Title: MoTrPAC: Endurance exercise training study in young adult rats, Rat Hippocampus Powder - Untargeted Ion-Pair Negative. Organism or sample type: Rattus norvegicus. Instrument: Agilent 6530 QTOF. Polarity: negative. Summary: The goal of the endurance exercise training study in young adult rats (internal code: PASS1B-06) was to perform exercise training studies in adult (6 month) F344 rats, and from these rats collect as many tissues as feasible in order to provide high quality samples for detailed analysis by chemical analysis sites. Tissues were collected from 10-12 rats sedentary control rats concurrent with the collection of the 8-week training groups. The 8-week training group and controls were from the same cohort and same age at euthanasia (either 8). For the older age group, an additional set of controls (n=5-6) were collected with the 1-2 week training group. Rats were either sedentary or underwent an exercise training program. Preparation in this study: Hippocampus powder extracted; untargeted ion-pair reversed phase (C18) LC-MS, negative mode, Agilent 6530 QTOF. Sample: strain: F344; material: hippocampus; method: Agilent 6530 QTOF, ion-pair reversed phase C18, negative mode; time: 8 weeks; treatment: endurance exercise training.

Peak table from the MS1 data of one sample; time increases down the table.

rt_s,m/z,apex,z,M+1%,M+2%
558,714.085,1.3e3,-,-,-
558,973.119,1.2e3,-,-,-
558,805.078,1.1e3,-,-,-
558,404.151,1.1e3,-,-,-
559,798.065,3.0e3,1,50,-
559,820.047,2.1e3,-,-,-
559,951.133,1.2e3,-,-,-
559,648.035,1.2e3,-,-,-
559,967.129,1.0e3,-,-,-
560,672.007,4.1e3,-,-,-
560,1197.049,2.7e3,1,36,-
560,934.094,1.1e3,-,-,-
560,603.005,9.1e2,-,-,-
560,956.070,9.0e2,-,-,-
561,133.015,2.6e3,-,-,-
561,1177.196,2.0e3,1,63,-
561,1054.019,1.7e3,-,-,-
561,667.170,1.1e3,-,-,-
561,1191.038,1.0e3,-,-,-
562,1169.054,1.3e3,-,-,-
563,705.998,3.8e3,1,48,-
563,981.085,3.6e3,1,39,-
563,787.112,3.4e3,-,-,-
563,664.974,1.6e3,-,-,-
563,823.083,1.4e3,-,-,-
563,1003.070,1.2e3,-,-,-
563,1010.075,1.2e3,-,-,-
564,643.118,2.8e3,1,35,-
564,778.045,2.3e3,1,34,-
564,810.166,1.3e3,-,-,-
564,912.112,1.1e3,-,-,-
565,819.072,3.4e3,1,34,-
565,1016.097,1.7e3,1,41,-
565,1142.114,1.3e3,-,-,-
566,994.116,2.4e3,1,31,-
566,976.114,1.5e3,1,40,-
566,1096.048,1.3e3,-,-,-
566,755.110,1.2e3,-,-,-
567,325.072,2.2e3,-,-,-
567,580.057,2.0e3,-,-,-
567,1038.081,2.0e3,-,-,-
567,954.138,1.8e3,1,36,24
567,975.111,1.4e3,-,-,-
567,890.135,1.1e3,1,58,-
567,732.069,1.0e3,-,-,-
568,302.100,4.2e3,1,18,-
568,931.159,2.9e3,1,37,-
568,742.115,2.1e3,1,33,-
568,953.133,1.8e3,-,-,-
568,764.088,1.5e3,-,-,-
568,841.057,1.5e3,-,-,-
569,346.056,2.2e3,-,-,-
569,499.129,1.6e3,-,-,-
569,830.154,1.1e3,-,-,-
569,741.116,9.1e2,-,-,-
570,676.091,1.4e3,-,-,-
570,477.147,1.4e3,-,-,-
570,1195.147,1.4e3,-,-,-
570,546.107,1.3e3,-,-,-
570,284.088,1.1e3,-,-,-
570,405.009,8.9e2,-,-,-
571,521.106,3.5e3,1,29,-
571,387.043,3.0e3,-,-,-
571,998.100,1.2e3,-,-,-
571,602.036,1.0e3,-,-,-
572,1095.043,3.7e3,-,-,-
572,686.122,3.2e3,1,27,-
572,1004.117,3.1e3,1,41,-
572,415.035,2.8e3,-,-,-
572,1044.092,1.5e3,1,55,-
572,759.111,1.4e3,1,41,-
572,752.133,1.3e3,-,-,-
572,937.149,1.2e3,1,77,-
572,1001.129,1.2e3,1,48,-
572,905.127,1.1e3,-,-,-
572,1178.132,1.1e3,-,-,-
572,821.056,1.1e3,-,-,-
572,998.342,1.1e3,-,-,-
572,88.041,1.0e3,-,-,-
572,915.169,1.0e3,-,-,-
572,718.142,1.0e3,-,-,-
573,1028.106,3.4e3,1,43,-
573,1000.110,2.8e3,-,-,-
573,612.065,2.6e3,-,-,-
573,130.051,1.9e3,-,-,-
573,1026.099,1.7e3,-,-,-
573,740.117,1.5e3,-,-,-
573,505.061,1.2e3,-,-,-
573,907.070,1.1e3,-,-,-
573,1177.151,1.0e3,-,-,-
573,540.056,1.0e3,-,-,-
573,710.042,9.4e2,-,-,-
573,491.029,9.1e2,-,-,-
574,543.086,1.5e3,-,-,-
574,708.106,1.5e3,-,-,-
574,273.966,1.1e3,-,-,-
574,688.064,1.1e3,-,-,-
574,959.126,9.8e2,1,55,-
575,478.031,1.2e3,-,-,-
575,416.038,9.4e2,-,-,-
576,456.049,2.7e3,-,-,-
576,653.079,1.8e3,-,-,-
576,675.056,1.7e3,-,-,-
576,415.096,1.3e3,-,-,-
576,200.056,1.2e3,-,-,-
576,673.051,8.8e2,-,-,-
577,777.078,2.8e3,1,30,-
577,1169.129,1.8e3,-,-,-
577,906.122,1.3e3,-,-,-
577,1183.078,1.2e3,1,70,-
578,497.102,1.9e3,1,29,28
578,1084.088,1.5e3,1,59,-
578,832.033,1.4e3,-,-,-
578,1147.140,1.4e3,-,-,-
579,643.042,4.3e3,1,23,-
579,856.071,3.2e3,-,-,-
579,810.051,3.2e3,1,36,-
579,834.090,2.5e3,1,30,-
579,1161.099,2.4e3,1,56,-
579,961.088,1.4e3,-,-,-
579,878.051,1.4e3,-,-,-
579,917.125,1.2e3,-,-,-
579,1106.071,1.1e3,-,-,-
579,884.142,1.1e3,-,-,-
579,792.128,1.0e3,-,-,-
579,985.048,1.0e3,-,-,-
579,662.046,9.9e2,-,-,-
579,1191.102,9.1e2,-,-,-
579,566.124,9.0e2,-,-,-
580,382.101,4.1e3,-,-,-
580,525.020,4.0e3,1,19,-
580,687.051,3.7e3,1,25,20
580,135.030,3.4e3,-,-,-
580,1045.052,2.9e3,1,37,-
580,939.110,1.4e3,1,60,-
580,660.100,1.1e3,-,-,-
580,1031.099,1.0e3,-,-,-
580,228.998,9.6e2,-,-,-
581,718.042,3.1e3,-,-,-
581,801.078,2.9e3,1,28,-
581,968.046,1.9e3,-,-,-
581,682.128,1.9e3,1,33,-
581,1130.071,1.8e3,-,-,-
581,275.019,1.3e3,-,-,-
581,740.025,1.3e3,-,-,-
581,715.986,9.9e2,-,-,-
581,639.045,9.7e2,-,-,-
581,1152.055,9.5e2,-,-,-
581,661.028,9.0e2,-,-,-
582,672.020,3.3e3,-,-,-
582,929.004,2.4e3,-,-,-
582,1108.093,2.2e3,1,50,-
582,463.999,2.2e3,1,30,-
582,823.060,2.0e3,1,32,-
582,678.097,1.9e3,-,-,-
582,962.066,1.7e3,1,61,-
582,694.002,1.6e3,-,-,-
582,768.093,1.3e3,-,-,-
582,632.999,9.9e2,-,-,-
582,990.023,9.6e2,-,-,-
582,1067.036,9.2e2,-,-,-
582,1054.167,9.1e2,-,-,-
583,846.021,3.9e3,1,31,-
583,868.001,3.0e3,-,-,-
583,146.966,1.5e3,-,-,-
583,526.996,1.5e3,-,-,-
583,709.031,1.3e3,-,-,-
583,138.971,1.2e3,-,-,-
583,889.982,1.2e3,-,-,-
583,762.051,1.1e3,-,-,-
584,402.995,2.1e3,-,-,-
585,195.992,3.0e3,-,-,-
585,504.077,2.6e3,-,-,-
585,59.015,1.4e3,-,-,-
585,514.039,1.0e3,-,-,-
585,806.997,9.1e2,-,-,-
586,708.142,1.4e3,-,-,-
586,381.985,1.3e3,-,-,-
586,928.060,8.9e2,-,-,-
587,1185.093,3.0e3,1,38,-
587,61.989,2.6e3,-,-,-
587,306.077,2.2e3,-,-,-
587,293.959,1.1e3,-,-,-
587,124.007,9.4e2,-,-,-
588,862.017,4.2e3,1,32,18
588,764.053,3.8e3,1,33,-
588,959.985,2.7e3,-,-,-
588,709.114,1.9e3,-,-,-
588,884.001,1.1e3,-,-,-
588,529.121,1.0e3,-,-,-
589,605.108,3.0e3,1,31,-
589,882.034,2.4e3,-,-,-
589,827.046,1.9e3,-,-,-
589,938.002,1.4e3,-,-,-
590,194.928,3.6e3,-,-,-
590,1107.141,3.4e3,-,-,-
590,806.049,2.6e3,-,-,-
590,696.144,2.1e3,1,33,-
590,1180.028,1.4e3,1,52,-
590,1129.123,1.3e3,-,-,-
